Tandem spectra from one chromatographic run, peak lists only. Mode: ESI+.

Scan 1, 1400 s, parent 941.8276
MZ | rel_int
262.131 | 3.3
264.319 | 5.3
374.867 | 6.0
575.499 | 74.1
577.503 | 33.5
601.386 | 100.0
603.418 | 26.3
631.594 | 4.4
661.498 | 4.0
673.501 | 6.9
685.585 | 10.6
687.697 | 10.5
895.730 | 99.9
913.585 | 40.2

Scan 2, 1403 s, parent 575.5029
MZ | rel_int
134.997 | 26.8
149.038 | 29.1
163.109 | 27.5
219.131 | 21.2
237.133 | 41.6
239.033 | 30.7
245.147 | 25.6
247.148 | 19.8
263.152 | 64.8
265.166 | 60.6
313.145 | 49.3
319.224 | 100.0
339.230 | 66.1
501.417 | 37.3

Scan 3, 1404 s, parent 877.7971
MZ | rel_int
575.420 | 9.0
576.473 | 37.1
577.499 | 72.5
578.478 | 74.6
579.446 | 32.7
580.459 | 28.5
601.493 | 5.4
602.446 | 36.8
603.490 | 83.9
604.488 | 68.0
605.521 | 16.3
606.463 | 20.9
842.593 | 19.1
860.593 | 100.0

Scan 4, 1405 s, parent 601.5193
MZ | rel_int
148.962 | 17.6
162.981 | 23.8
175.050 | 16.9
177.016 | 15.5
245.244 | 29.5
247.150 | 24.0
263.122 | 61.5
265.185 | 74.0
319.227 | 100.0
321.248 | 17.1
337.189 | 21.7
339.266 | 51.2
527.419 | 34.7
545.453 | 27.6

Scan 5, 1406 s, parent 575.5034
MZ | rel_int
134.973 | 25.2
149.000 | 34.6
163.001 | 20.4
219.092 | 22.4
237.134 | 51.5
239.015 | 22.4
245.163 | 32.5
247.141 | 19.7
263.138 | 74.5
265.178 | 60.2
313.228 | 43.5
319.208 | 100.0
339.192 | 65.3
501.432 | 40.6

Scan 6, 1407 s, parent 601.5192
MZ | rel_int
149.000 | 19.5
160.999 | 17.8
163.021 | 22.1
175.009 | 18.0
177.047 | 15.2
245.145 | 26.5
247.132 | 21.0
263.132 | 66.6
265.182 | 75.1
319.216 | 100.0
337.190 | 22.7
339.248 | 48.4
527.405 | 45.5
545.439 | 22.8

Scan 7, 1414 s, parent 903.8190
MZ | rel_int
577.644 | 34.9
579.470 | 20.4
599.230 | 24.3
599.732 | 16.1
602.369 | 15.4
602.950 | 18.7
603.536 | 95.8
604.492 | 74.3
606.478 | 19.6
621.513 | 46.2
630.288 | 33.5
647.464 | 39.7
868.798 | 14.7
886.609 | 100.0

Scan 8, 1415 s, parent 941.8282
MZ | rel_int
319.238 | 15.0
321.174 | 6.2
575.474 | 55.1
577.462 | 61.4
601.506 | 70.4
603.602 | 23.1
633.322 | 4.2
659.637 | 8.2
661.684 | 6.7
685.415 | 4.9
895.558 | 100.0
913.597 | 17.5

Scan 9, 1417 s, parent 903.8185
MZ | rel_int
577.454 | 10.9
599.426 | 17.5
602.263 | 26.2
603.584 | 38.7
604.465 | 39.7
605.554 | 17.8
606.619 | 13.4
628.563 | 12.9
629.539 | 15.1
631.689 | 16.7
647.554 | 32.1
868.487 | 24.3
885.915 | 9.9
886.580 | 100.0

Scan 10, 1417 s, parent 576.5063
MZ | rel_int
134.990 | 26.8
149.022 | 28.3
163.022 | 24.9
219.102 | 23.2
237.140 | 48.4
239.098 | 21.8
245.150 | 31.3
263.159 | 63.3
265.172 | 60.9
313.239 | 37.9
319.199 | 100.0
320.233 | 27.3
339.222 | 55.4
501.435 | 25.0

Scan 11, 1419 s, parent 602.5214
MZ | rel_int
149.022 | 22.1
162.999 | 20.8
175.124 | 23.2
245.109 | 30.2
247.167 | 24.1
263.128 | 63.8
265.171 | 76.2
266.211 | 22.8
319.172 | 100.0
320.210 | 38.7
339.220 | 40.5
527.406 | 27.8
528.414 | 33.7
546.472 | 22.5

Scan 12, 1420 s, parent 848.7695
MZ | rel_int
549.462 | 49.9
551.422 | 21.6
574.952 | 3.2
575.457 | 100.0
577.456 | 71.2
603.471 | 7.3
831.478 | 19.1

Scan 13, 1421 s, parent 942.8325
MZ | rel_int
321.049 | 14.6
572.818 | 5.0
574.727 | 5.2
575.557 | 26.8
576.544 | 90.1
578.427 | 39.7
601.640 | 32.5
602.562 | 44.6
604.795 | 43.7
632.273 | 4.8
659.646 | 21.3
686.542 | 20.8
896.546 | 100.0
914.502 | 70.4

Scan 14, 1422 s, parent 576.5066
MZ | rel_int
134.999 | 27.2
149.020 | 33.5
163.028 | 31.1
219.113 | 22.9
237.124 | 56.2
239.088 | 25.5
245.159 | 33.9
263.156 | 78.4
265.186 | 67.4
313.246 | 54.1
319.190 | 100.0
320.189 | 28.2
339.241 | 64.0
501.461 | 27.8

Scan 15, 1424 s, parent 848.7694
MZ | rel_int
549.413 | 50.0
551.447 | 20.1
575.426 | 100.0
577.420 | 70.0
603.427 | 7.3
831.515 | 15.3

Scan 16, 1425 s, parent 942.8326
MZ | rel_int
319.317 | 6.4
575.487 | 20.2
576.565 | 46.9
577.517 | 16.4
578.484 | 38.1
602.532 | 68.7
614.912 | 17.6
628.455 | 3.9
633.412 | 8.6
634.414 | 7.0
686.364 | 17.5
896.618 | 100.0
914.409 | 8.9
914.959 | 9.1

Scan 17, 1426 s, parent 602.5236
MZ | rel_int
163.025 | 31.2
245.124 | 36.8
247.161 | 27.5
263.138 | 66.8
264.145 | 22.6
265.139 | 71.3
266.121 | 32.1
319.214 | 100.0
320.197 | 43.1
339.201 | 40.7
340.258 | 23.5
527.436 | 26.9
528.501 | 28.0
546.441 | 26.7

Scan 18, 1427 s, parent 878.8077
MZ | rel_int
576.431 | 4.7
577.467 | 36.5
578.471 | 98.7
579.442 | 100.0
580.452 | 3.5
581.356 | 3.0
602.510 | 5.0
603.477 | 24.0
604.463 | 83.3
605.496 | 70.7
606.529 | 3.3
843.731 | 4.4
861.493 | 61.2

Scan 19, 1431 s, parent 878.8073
MZ | rel_int
576.456 | 2.8
577.456 | 45.0
578.465 | 100.0
579.463 | 58.8
580.405 | 2.6
581.467 | 2.6
602.458 | 2.6
603.481 | 21.2
604.483 | 62.6
605.487 | 39.6
606.455 | 2.3
860.642 | 16.5
861.632 | 23.2

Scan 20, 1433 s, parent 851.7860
MZ | rel_int
550.408 | 3.9
551.430 | 37.8
552.405 | 8.0
576.540 | 8.0
577.458 | 100.0
578.455 | 27.1
579.490 | 5.0
833.501 | 7.1

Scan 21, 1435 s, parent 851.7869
MZ | rel_int
550.404 | 2.9
551.466 | 34.6
552.453 | 31.5
576.481 | 2.9
577.483 | 100.0
578.446 | 89.1
579.393 | 4.3
580.591 | 2.0
833.521 | 2.4
834.459 | 8.8

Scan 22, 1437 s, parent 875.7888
MZ | rel_int
502.243 | 5.4
552.661 | 8.5
575.482 | 48.7
576.476 | 79.5
577.358 | 60.1
578.408 | 100.0
601.500 | 50.2
602.551 | 78.7
603.761 | 6.1
604.475 | 28.5
635.616 | 10.7
644.531 | 11.0
857.606 | 9.1
858.638 | 37.6

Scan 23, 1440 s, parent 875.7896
MZ | rel_int
521.228 | 3.1
575.492 | 28.6
576.467 | 9.9
577.508 | 53.6
578.617 | 36.1
601.838 | 26.6
602.488 | 59.0
606.383 | 6.4
857.417 | 28.9
857.954 | 13.9
858.715 | 100.0
859.326 | 18.5

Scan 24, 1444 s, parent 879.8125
MZ | rel_int
575.464 | 3.1
577.472 | 17.2
578.490 | 64.7
579.469 | 100.0
580.476 | 72.1
597.310 | 12.7
599.342 | 6.6
603.453 | 5.5
604.475 | 26.7
605.486 | 66.9
606.476 | 51.8
623.412 | 14.3
625.616 | 2.5
862.523 | 37.1

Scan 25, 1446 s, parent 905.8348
MZ | rel_int
577.281 | 14.3
577.806 | 12.8
578.306 | 12.0
579.521 | 11.9
599.459 | 41.3
601.466 | 26.3
603.485 | 24.5
604.490 | 40.5
605.548 | 68.5
606.651 | 27.3
621.466 | 22.4
623.542 | 40.3
649.472 | 100.0
888.766 | 34.0

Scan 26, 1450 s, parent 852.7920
MZ | rel_int
551.497 | 15.7
552.467 | 35.0
553.538 | 9.7
577.459 | 36.9
578.427 | 100.0
579.458 | 33.4
834.534 | 7.9
835.553 | 4.2

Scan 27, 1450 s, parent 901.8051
MZ | rel_int
289.197 | 8.9
577.461 | 80.7
578.466 | 99.9
579.489 | 14.3
580.494 | 23.8
601.508 | 23.4
602.452 | 36.3
604.275 | 6.0
627.496 | 17.6
628.505 | 30.9
866.459 | 21.0
867.061 | 5.7
883.596 | 12.7
884.562 | 100.0

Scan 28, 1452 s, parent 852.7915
MZ | rel_int
551.460 | 16.7
552.465 | 35.3
553.490 | 9.3
577.487 | 37.7
578.479 | 100.0
579.490 | 29.7
834.481 | 6.0
835.475 | 3.7

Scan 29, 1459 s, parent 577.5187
MZ | rel_int
134.945 | 8.0
137.041 | 6.4
149.062 | 11.7
151.063 | 7.7
152.982 | 3.1
163.108 | 6.0
165.097 | 6.4
221.094 | 5.4
239.057 | 26.0
247.177 | 26.1
265.178 | 100.0
313.214 | 24.0
321.235 | 18.2
503.340 | 13.3

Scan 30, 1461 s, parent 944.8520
MZ | rel_int
322.134 | 2.4
577.402 | 56.2
578.459 | 89.7
603.478 | 35.2
604.500 | 79.2
633.267 | 4.4
634.280 | 4.3
662.421 | 13.9
688.525 | 12.8
897.806 | 3.8
898.627 | 100.0
916.490 | 29.4

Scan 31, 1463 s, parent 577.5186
MZ | rel_int
135.097 | 13.1
136.994 | 4.9
149.025 | 12.6
150.966 | 7.2
152.997 | 3.4
162.956 | 6.5
165.000 | 6.8
191.069 | 4.9
239.067 | 25.5
247.147 | 27.3
265.161 | 100.0
313.203 | 24.7
321.210 | 15.9
503.404 | 12.7

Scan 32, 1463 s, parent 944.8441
MZ | rel_int
577.505 | 41.7
578.573 | 96.4
603.493 | 28.0
604.576 | 73.8
633.424 | 2.9
634.502 | 7.1
660.319 | 3.9
661.649 | 2.7
662.493 | 10.1
687.610 | 4.4
688.523 | 9.3
898.004 | 8.4
898.718 | 100.0
916.541 | 21.3

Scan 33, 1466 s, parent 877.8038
MZ | rel_int
575.470 | 2.1
577.442 | 100.0
578.359 | 6.3
603.449 | 60.4
604.546 | 2.7
859.571 | 15.5

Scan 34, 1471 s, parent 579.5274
MZ | rel_int
135.002 | 16.1
239.087 | 25.7
240.025 | 29.5
241.139 | 13.1
247.223 | 22.0
248.199 | 29.3
249.248 | 15.5
265.168 | 62.8
266.173 | 100.0
267.207 | 52.2
313.202 | 12.2
314.159 | 17.8
315.252 | 14.0
505.566 | 15.8

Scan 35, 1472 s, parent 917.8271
MZ | rel_int
551.359 | 28.1
577.513 | 100.0
579.132 | 5.6
590.597 | 6.0
592.417 | 5.0
603.230 | 5.7
603.779 | 6.4
617.416 | 31.8
618.592 | 31.2
620.507 | 20.6
635.499 | 4.7
661.493 | 18.0
871.658 | 43.1
900.871 | 9.0

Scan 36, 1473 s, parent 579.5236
MZ | rel_int
135.087 | 12.6
149.020 | 16.5
151.000 | 14.0
239.032 | 32.1
240.069 | 30.7
247.137 | 22.0
248.135 | 31.8
265.178 | 73.6
266.180 | 100.0
267.143 | 40.6
314.181 | 19.7
315.215 | 18.1
322.393 | 12.1
505.407 | 15.3

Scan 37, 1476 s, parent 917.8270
MZ | rel_int
551.550 | 22.0
577.526 | 100.0
589.668 | 5.8
603.607 | 8.1
617.529 | 23.2
618.591 | 26.3
620.382 | 4.7
631.648 | 4.7
633.457 | 3.3
644.668 | 4.1
661.674 | 13.1
871.754 | 52.5
889.510 | 10.7
900.553 | 6.2

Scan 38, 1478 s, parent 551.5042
MZ | rel_int
136.985 | 19.3
151.062 | 10.2
164.984 | 8.9
221.154 | 12.2
239.071 | 100.0
257.115 | 4.0
295.353 | 3.8
297.262 | 5.8

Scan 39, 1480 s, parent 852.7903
MZ | rel_int
551.478 | 21.5
552.466 | 36.9
553.443 | 8.0
577.501 | 42.7
578.476 | 100.0
579.480 | 29.2
834.421 | 5.9
835.463 | 3.4

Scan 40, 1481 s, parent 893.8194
MZ | rel_int
317.293 | 20.9
537.497 | 13.2
553.539 | 24.5
563.734 | 12.3
578.576 | 12.7
579.595 | 12.4
592.578 | 45.3
593.517 | 100.0
594.554 | 61.0
605.643 | 39.0
618.539 | 12.7
620.524 | 27.0
637.646 | 16.5
876.632 | 17.2

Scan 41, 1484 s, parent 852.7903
MZ | rel_int
551.503 | 19.2
552.453 | 32.6
553.423 | 3.0
577.409 | 41.3
578.438 | 100.0
579.490 | 11.5
834.529 | 8.2

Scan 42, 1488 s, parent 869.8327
MZ | rel_int
262.277 | 27.8
264.265 | 65.7
265.159 | 33.2
566.405 | 2.4
582.539 | 28.8
587.498 | 20.1
588.052 | 2.6
591.566 | 9.0
599.558 | 40.3
612.294 | 8.6
613.626 | 100.0
615.413 | 10.2
851.512 | 16.2
852.553 | 5.8

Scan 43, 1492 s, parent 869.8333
MZ | rel_int
264.197 | 100.0
265.213 | 26.4
539.788 | 13.3
565.453 | 8.9
577.710 | 7.6
582.723 | 27.9
585.178 | 11.0
586.371 | 20.3
586.886 | 19.5
587.549 | 44.5
599.557 | 19.8
612.674 | 29.5
613.550 | 84.1
627.812 | 6.8

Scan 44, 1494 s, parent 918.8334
MZ | rel_int
578.430 | 32.1
590.693 | 17.6
603.499 | 32.9
604.475 | 62.3
605.500 | 26.7
617.460 | 26.5
618.518 | 100.0
619.554 | 53.3
620.633 | 21.9
630.567 | 17.7
644.554 | 13.5
872.539 | 17.5
900.518 | 15.4
901.517 | 61.0

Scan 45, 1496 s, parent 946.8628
MZ | rel_int
276.144 | 16.5
577.519 | 59.8
578.593 | 91.7
588.545 | 6.5
605.702 | 38.4
606.602 | 100.0
636.778 | 12.0
724.727 | 6.5
849.124 | 15.8
858.455 | 7.5
900.540 | 99.6
901.229 | 13.6
901.953 | 14.4
902.580 | 16.0

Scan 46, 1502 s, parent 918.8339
MZ | rel_int
577.353 | 15.5
578.496 | 8.6
591.582 | 34.2
593.689 | 24.9
603.552 | 28.2
604.539 | 17.3
605.735 | 41.0
617.544 | 8.5
618.700 | 35.9
619.602 | 100.0
620.498 | 14.6
644.619 | 19.9
645.575 | 29.0
901.598 | 73.1

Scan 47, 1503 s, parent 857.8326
MZ | rel_int
542.445 | 100.0
556.448 | 12.5
573.417 | 4.9
579.621 | 4.3
583.771 | 2.7
584.554 | 74.2
600.545 | 2.0
601.464 | 14.9
640.569 | 17.7

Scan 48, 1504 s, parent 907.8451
MZ | rel_int
577.446 | 16.3
578.470 | 55.2
579.438 | 74.0
580.450 | 53.3
604.461 | 16.8
605.544 | 48.8
606.520 | 72.5
607.470 | 100.0
608.474 | 60.0
625.430 | 52.9
632.504 | 47.7
633.534 | 70.8
634.520 | 71.1
890.575 | 65.4

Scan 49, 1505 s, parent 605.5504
MZ | rel_int
148.990 | 12.0
162.999 | 8.6
247.137 | 29.0
265.136 | 100.0
266.175 | 20.3
267.122 | 20.0
275.179 | 14.1
293.177 | 41.8
321.175 | 15.4
339.150 | 9.5
340.284 | 8.0
341.246 | 20.0
349.305 | 12.1
531.453 | 19.8

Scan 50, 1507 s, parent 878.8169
MZ | rel_int
551.455 | 3.2
577.434 | 100.0
578.469 | 26.4
579.487 | 57.5
603.442 | 5.8
604.531 | 18.9
605.508 | 93.6
860.590 | 5.1
861.576 | 13.4

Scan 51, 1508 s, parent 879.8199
MZ | rel_int
551.452 | 4.1
577.432 | 86.6
578.425 | 10.5
579.473 | 65.0
580.417 | 4.5
605.469 | 100.0
606.509 | 7.4
861.552 | 13.3
862.609 | 2.3

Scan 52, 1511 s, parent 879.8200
MZ | rel_int
551.453 | 5.3
577.469 | 98.0
578.488 | 9.8
579.459 | 65.8
580.494 | 4.3
605.487 | 100.0
606.461 | 7.6
861.508 | 11.5

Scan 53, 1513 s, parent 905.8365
MZ | rel_int
575.451 | 8.4
577.418 | 87.6
578.450 | 12.3
603.432 | 35.8
604.501 | 7.7
605.485 | 100.0
606.514 | 15.4
607.499 | 5.0
631.472 | 86.0
632.486 | 15.3
633.553 | 2.7
887.623 | 28.0
888.655 | 6.6

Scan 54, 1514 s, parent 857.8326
MZ | rel_int
542.484 | 100.0
551.567 | 4.3
556.609 | 14.5
573.509 | 11.3
579.546 | 6.2
584.000 | 3.5
584.516 | 84.9
601.482 | 23.1
640.556 | 20.6

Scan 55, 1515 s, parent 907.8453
MZ | rel_int
577.486 | 28.7
578.527 | 51.9
579.463 | 65.8
580.596 | 47.0
604.415 | 19.3
605.492 | 43.1
606.493 | 77.2
607.491 | 100.0
608.586 | 53.9
625.607 | 12.1
632.435 | 47.1
633.479 | 84.7
634.509 | 61.3
890.601 | 49.3

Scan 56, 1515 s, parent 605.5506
MZ | rel_int
149.093 | 11.6
151.089 | 9.6
165.149 | 8.6
247.168 | 25.0
265.160 | 100.0
266.246 | 12.3
267.128 | 20.3
275.192 | 10.3
293.198 | 38.8
313.306 | 8.0
321.225 | 16.2
341.245 | 20.4
349.280 | 9.3
531.545 | 19.5

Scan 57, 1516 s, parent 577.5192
MZ | rel_int
135.061 | 9.3
137.008 | 4.8
149.013 | 11.3
150.999 | 8.5
153.094 | 3.1
163.063 | 5.4
165.046 | 7.2
177.134 | 4.1
239.037 | 26.3
247.152 | 27.1
265.190 | 100.0
313.212 | 16.6
321.198 | 12.9
503.379 | 11.8

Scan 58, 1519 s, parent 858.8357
MZ | rel_int
542.459 | 100.0
543.479 | 73.8
556.486 | 15.0
557.510 | 10.5
573.463 | 4.0
574.516 | 2.2
584.012 | 2.8
584.542 | 72.7
585.547 | 63.5
601.180 | 3.1
601.717 | 2.9
602.427 | 3.6
640.542 | 12.6
641.546 | 16.8

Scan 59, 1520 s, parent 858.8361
MZ | rel_int
542.462 | 100.0
543.471 | 78.4
556.478 | 16.1
557.498 | 11.6
573.390 | 2.3
574.469 | 2.0
584.485 | 65.8
585.503 | 69.1
601.486 | 6.2
602.508 | 4.1
640.543 | 15.0
641.557 | 16.2

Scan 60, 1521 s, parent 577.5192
MZ | rel_int
134.993 | 11.4
136.966 | 4.0
148.994 | 10.7
151.092 | 7.5
163.082 | 6.4
164.948 | 6.6
177.152 | 4.0
221.043 | 4.7
239.032 | 25.5
247.157 | 25.5
265.168 | 100.0
313.231 | 19.5
321.294 | 12.3
503.444 | 10.1

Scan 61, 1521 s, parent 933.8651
MZ | rel_int
579.602 | 100.0
605.250 | 62.1
605.860 | 34.0
606.637 | 54.2
631.471 | 27.4
632.904 | 41.3
633.692 | 35.5
634.474 | 89.8
635.691 | 34.4
651.633 | 21.8
664.412 | 17.0
689.681 | 20.0
887.825 | 36.9
916.809 | 81.4

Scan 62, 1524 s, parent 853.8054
MZ | rel_int
551.444 | 52.5
552.425 | 19.6
578.929 | 2.5
579.498 | 100.0
580.500 | 43.7

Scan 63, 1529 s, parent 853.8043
MZ | rel_int
551.416 | 50.2
552.424 | 49.4
578.583 | 2.1
579.466 | 95.5
580.475 | 100.0

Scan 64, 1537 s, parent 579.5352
MZ | rel_int
136.980 | 36.1
151.012 | 29.6
165.060 | 24.9
239.023 | 100.0
240.215 | 18.5
247.137 | 24.0
248.189 | 15.0
249.168 | 17.7
253.053 | 81.1
265.161 | 64.7
266.212 | 75.3
267.132 | 59.8
313.224 | 16.2
504.455 | 15.9

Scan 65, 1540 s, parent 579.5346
MZ | rel_int
136.990 | 23.7
149.027 | 13.3
151.031 | 29.2
165.110 | 23.6
235.107 | 18.8
239.031 | 85.8
240.210 | 20.0
247.208 | 18.0
248.184 | 25.9
253.078 | 100.0
265.194 | 64.2
266.167 | 59.5
267.104 | 49.0
313.220 | 11.7

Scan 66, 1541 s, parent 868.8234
MZ | rel_int
579.531 | 33.1
580.495 | 100.0
581.492 | 74.9

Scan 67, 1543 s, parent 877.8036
MZ | rel_int
577.391 | 49.7
578.348 | 100.0
602.684 | 2.8
603.429 | 26.4
604.471 | 38.7
606.501 | 2.8
621.600 | 3.7
639.488 | 2.4
794.910 | 3.3
817.903 | 4.5
860.653 | 15.5

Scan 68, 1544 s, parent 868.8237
MZ | rel_int
579.458 | 36.4
580.496 | 100.0
581.501 | 39.6

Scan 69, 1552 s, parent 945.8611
MZ | rel_int
602.437 | 19.4
603.449 | 38.7
604.465 | 28.2
605.449 | 22.3
617.527 | 26.9
618.565 | 21.7
631.604 | 17.2
632.473 | 21.2
645.525 | 92.8
646.529 | 100.0
648.584 | 15.4
899.732 | 21.1
927.750 | 27.5
928.648 | 65.8

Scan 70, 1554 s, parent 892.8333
MZ | rel_int
283.319 | 6.2
537.407 | 6.8
565.227 | 6.6
577.554 | 86.3
579.636 | 3.0
591.361 | 69.1
593.601 | 26.0
605.719 | 23.5
609.676 | 11.4
619.655 | 100.0
636.677 | 9.1
807.771 | 5.8
876.000 | 2.2

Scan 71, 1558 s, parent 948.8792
MZ | rel_int
579.074 | 18.4
579.604 | 32.8
580.569 | 100.0
603.608 | 15.4
608.633 | 15.1
649.524 | 11.4
677.735 | 11.5
678.534 | 16.2
880.902 | 7.0
888.764 | 71.3
902.590 | 15.8
903.127 | 8.3
930.359 | 6.0
931.694 | 14.4

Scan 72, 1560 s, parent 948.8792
MZ | rel_int
552.675 | 5.8
579.550 | 46.8
580.564 | 95.8
604.312 | 5.4
626.493 | 4.9
660.316 | 5.8
677.560 | 9.9
678.525 | 20.6
789.500 | 6.6
885.231 | 6.9
888.827 | 100.0
894.500 | 6.1
906.604 | 15.4
931.745 | 30.7

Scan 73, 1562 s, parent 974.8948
MZ | rel_int
320.771 | 4.7
577.480 | 29.3
578.467 | 34.3
605.445 | 5.8
606.393 | 14.0
607.692 | 17.1
608.657 | 20.6
633.574 | 22.3
634.555 | 56.1
661.706 | 5.9
718.441 | 10.2
928.593 | 100.0
946.668 | 29.4
956.458 | 4.5

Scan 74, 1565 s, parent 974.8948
MZ | rel_int
577.453 | 33.0
578.544 | 50.8
605.634 | 11.7
606.686 | 17.7
607.690 | 8.3
608.560 | 33.3
633.570 | 35.9
634.582 | 69.7
661.621 | 5.8
717.668 | 14.7
906.781 | 12.9
928.652 | 100.0
946.560 | 25.5
957.952 | 18.9

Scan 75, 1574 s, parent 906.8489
MZ | rel_int
551.486 | 2.2
577.447 | 92.3
579.494 | 5.5
605.480 | 21.5
606.560 | 2.4
607.483 | 56.9
633.456 | 100.0
889.516 | 11.7

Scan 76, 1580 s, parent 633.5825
MZ | rel_int
149.028 | 7.3
151.087 | 5.5
163.010 | 6.2
165.095 | 6.4
247.181 | 30.6
265.167 | 100.0
277.261 | 6.5
293.260 | 9.4
295.201 | 14.1
303.252 | 5.2
321.221 | 31.0
369.306 | 28.2
377.340 | 6.7
559.508 | 15.2

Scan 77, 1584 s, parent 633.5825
MZ | rel_int
148.971 | 6.8
163.005 | 6.7
165.117 | 7.0
247.273 | 31.0
265.158 | 100.0
277.154 | 10.3
293.149 | 13.7
295.199 | 12.8
303.312 | 6.7
321.218 | 37.8
353.228 | 5.6
369.306 | 30.5
377.380 | 6.9
559.466 | 20.7

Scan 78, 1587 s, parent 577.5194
MZ | rel_int
135.007 | 10.9
137.115 | 6.9
149.030 | 9.8
150.976 | 8.5
163.026 | 6.9
165.034 | 8.0
191.058 | 4.3
221.100 | 4.1
238.981 | 32.4
247.173 | 28.2
265.154 | 100.0
313.181 | 17.6
321.254 | 16.5
503.451 | 14.6

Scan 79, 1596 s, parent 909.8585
MZ | rel_int
577.462 | 13.8
578.497 | 63.0
579.450 | 92.0
580.488 | 57.9
607.503 | 23.8
608.498 | 52.6
609.537 | 55.2
610.516 | 31.9
627.442 | 14.2
634.547 | 54.3
635.532 | 100.0
636.509 | 79.6
653.553 | 16.3
892.523 | 15.9

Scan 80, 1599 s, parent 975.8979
MZ | rel_int
578.534 | 42.3
579.509 | 12.5
606.767 | 10.0
609.682 | 18.4
634.721 | 44.5
635.502 | 34.2
675.683 | 8.7
676.317 | 8.3
881.746 | 30.4
906.870 | 8.9
929.633 | 100.0
953.178 | 33.8
957.323 | 10.6
958.592 | 7.3

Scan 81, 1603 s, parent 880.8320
MZ | rel_int
551.364 | 56.3
579.377 | 63.8
600.627 | 5.6
606.371 | 5.2
607.425 | 100.0
623.628 | 2.8
625.566 | 4.0
863.446 | 2.6

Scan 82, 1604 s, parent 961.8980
MZ | rel_int
578.437 | 23.0
603.591 | 18.3
604.626 | 24.6
606.228 | 15.0
606.749 | 14.5
631.494 | 27.4
632.561 | 27.6
633.511 | 30.4
634.573 | 33.5
660.641 | 28.6
661.589 | 48.6
662.559 | 100.0
688.756 | 13.3
944.752 | 29.1

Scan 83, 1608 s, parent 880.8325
MZ | rel_int
312.364 | 2.9
551.555 | 22.4
579.445 | 39.7
582.680 | 12.2
598.623 | 18.1
599.440 | 12.2
602.727 | 2.4
606.818 | 3.0
607.353 | 100.0
608.182 | 2.9
625.455 | 3.6
793.539 | 20.3
863.499 | 6.8

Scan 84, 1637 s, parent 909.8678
MZ | rel_int
552.463 | 7.6
579.449 | 41.5
580.457 | 100.0
597.628 | 8.5
599.543 | 6.2
603.733 | 3.5
605.716 | 5.7
607.524 | 41.6
608.501 | 79.7
625.477 | 11.2
627.495 | 26.1
635.551 | 35.8
636.582 | 79.6
653.525 | 17.6

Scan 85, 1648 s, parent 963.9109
MZ | rel_int
578.411 | 7.4
605.490 | 45.6
606.624 | 21.8
633.588 | 12.7
634.525 | 15.1
635.446 | 15.7
637.041 | 7.1
661.680 | 6.9
662.579 | 37.3
663.624 | 100.0
664.623 | 46.3
689.586 | 7.9
690.762 | 34.4
946.595 | 7.5

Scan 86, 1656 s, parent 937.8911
MZ | rel_int
578.696 | 53.9
579.456 | 95.1
580.440 | 42.9
607.610 | 66.7
635.716 | 43.8
637.686 | 73.7
638.626 | 40.3
655.428 | 37.5
662.582 | 75.4
663.621 | 63.3
664.680 | 100.0
681.482 | 53.3
919.749 | 36.1
920.747 | 39.1

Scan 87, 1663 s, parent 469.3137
MZ | rel_int
325.076 | 22.3
332.965 | 8.5
342.089 | 7.0
386.989 | 7.2
400.832 | 100.0
401.894 | 13.0
409.088 | 6.3
411.133 | 7.7
422.801 | 24.1
423.333 | 8.3
425.856 | 14.4
450.860 | 54.6
451.493 | 15.2
452.244 | 34.0

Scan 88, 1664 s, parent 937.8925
MZ | rel_int
579.315 | 64.5
607.624 | 26.7
627.640 | 20.8
635.506 | 60.3
636.619 | 62.3
637.566 | 62.5
638.634 | 20.7
655.602 | 49.6
656.645 | 25.9
662.655 | 31.4
663.638 | 73.0
664.723 | 100.0
712.818 | 26.3
920.792 | 39.3

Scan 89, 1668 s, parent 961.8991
MZ | rel_int
577.546 | 9.8
603.413 | 21.0
604.482 | 34.4
605.614 | 8.4
606.561 | 9.3
631.602 | 15.6
632.615 | 24.3
634.572 | 23.6
660.564 | 10.5
661.556 | 37.2
662.613 | 100.0
664.644 | 8.2
688.579 | 16.7
944.675 | 16.5

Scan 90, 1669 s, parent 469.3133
MZ | rel_int
325.154 | 11.1
338.916 | 6.1
400.983 | 100.0
401.889 | 11.7
408.957 | 15.9
409.656 | 12.3
410.854 | 11.2
411.963 | 9.8
423.061 | 21.5
424.788 | 11.1
426.084 | 14.1
450.804 | 43.5
451.440 | 16.8
452.103 | 31.4

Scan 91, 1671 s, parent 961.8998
MZ | rel_int
603.372 | 29.3
604.452 | 45.5
605.544 | 9.1
631.428 | 17.1
632.581 | 35.4
633.498 | 15.4
634.477 | 14.6
660.641 | 13.3
661.640 | 40.3
662.534 | 100.0
688.656 | 19.6
690.757 | 11.7
944.172 | 9.0
944.791 | 28.3

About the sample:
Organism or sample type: Mus musculus
Mass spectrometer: LTQ-FT Thermo Scientific
Sample: treatment: fed high-fat diet; material: hepatocyte lipid droplets; genotype: wild type; method: TG positive mode LC-MS, LTQ ion trap
Data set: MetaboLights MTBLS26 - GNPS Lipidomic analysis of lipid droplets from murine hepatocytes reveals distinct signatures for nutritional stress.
